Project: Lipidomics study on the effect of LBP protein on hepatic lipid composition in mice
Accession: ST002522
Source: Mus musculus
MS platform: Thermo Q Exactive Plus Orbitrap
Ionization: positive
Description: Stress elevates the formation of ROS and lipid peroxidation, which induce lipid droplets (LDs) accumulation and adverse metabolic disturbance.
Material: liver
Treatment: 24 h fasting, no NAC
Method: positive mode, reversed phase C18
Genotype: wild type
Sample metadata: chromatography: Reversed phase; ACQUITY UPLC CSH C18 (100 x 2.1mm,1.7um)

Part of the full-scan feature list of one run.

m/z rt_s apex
854.6935 772 7.1e5
838.6332 772 5.9e5
740.5227 772 4.8e5
828.6806 774 1.9e6
764.5722 774 1.6e6
255.2099 774 1.0e6
952.7595 774 8.6e5
825.6799 774 7.7e5
508.5443 774 5.4e5
1000.7618 774 5.0e5
656.5934 775 1.1e7
735.7318 775 1.7e6
721.7166 775 1.6e6
678.6498 775 9.7e5
870.6920 775 9.5e5
358.3669 775 8.0e5
615.4963 775 5.8e5
841.7135 776 5.2e6
818.6608 776 2.6e6
760.6198 776 1.1e6
1026.7723 776 1.0e6
1254.1332 776 9.4e5
650.6411 776 8.8e5
575.5022 776 7.3e5
674.6059 776 6.5e5
1216.0633 778 8.4e6
579.5331 778 6.2e6
635.5005 778 4.4e6
996.7299 778 3.2e6
267.2099 778 2.0e6
956.7364 778 1.8e6
622.6117 778 9.3e5
290.2680 778 5.2e5
614.5711 779 9.3e6
269.2256 779 7.8e6
313.2725 779 2.0e6
1052.7893 779 1.1e6
904.7563 779 1.0e6
924.7982 779 6.5e5
391.2832 779 5.2e5
1434.2158 780 2.2e6
847.7218 780 1.4e6
203.9275 782 9.3e6
204.1720 782 7.5e6
853.6541 782 7.1e6
204.1782 782 4.5e6
1653.3750 782 2.6e6
1245.0246 782 1.9e6
690.6013 782 1.7e6
645.4865 782 1.5e6
509.3615 782 1.3e6
810.6398 782 1.2e6
204.4289 782 1.1e6
301.2295 782 9.9e5
455.3143 782 9.5e5
209.4167 782 9.2e5
209.6679 782 6.3e5
209.6730 782 5.2e5
765.5216 783 4.0e6
771.6043 783 2.0e6
467.3151 783 1.7e6
399.2517 783 1.6e6
577.4235 783 1.4e6
788.6180 783 1.4e6
631.5642 783 1.3e6
535.3771 783 1.3e6
301.2251 783 1.3e6
441.2988 783 1.1e6
902.7425 783 9.8e5
367.3198 783 9.4e5
603.4394 783 9.2e5
523.3771 783 7.9e5
797.6919 783 7.4e5
209.4225 783 7.3e5
684.5562 783 6.2e5
894.6932 784 5.0e6
339.2885 784 2.7e6
341.3040 784 1.9e6
1460.2291 784 1.5e6
605.5482 784 1.4e6
1486.2492 784 8.7e5
251.1999 784 7.7e5
717.6450 784 5.9e5
645.5419 785 1.1e7
671.5582 785 7.0e6
694.5970 785 4.5e6
661.5153 785 2.4e6
687.5325 785 1.5e6
1268.0948 785 9.4e5
905.6661 787 1.6e6
722.6278 787 1.5e6
879.7392 788 5.7e5
641.5101 788 5.7e5
720.6127 789 2.5e6
644.5948 789 1.8e6
748.6438 789 1.4e6
881.7522 789 4.9e5
928.7582 791 2.5e6
933.7129 791 1.8e6
955.7707 791 5.9e5
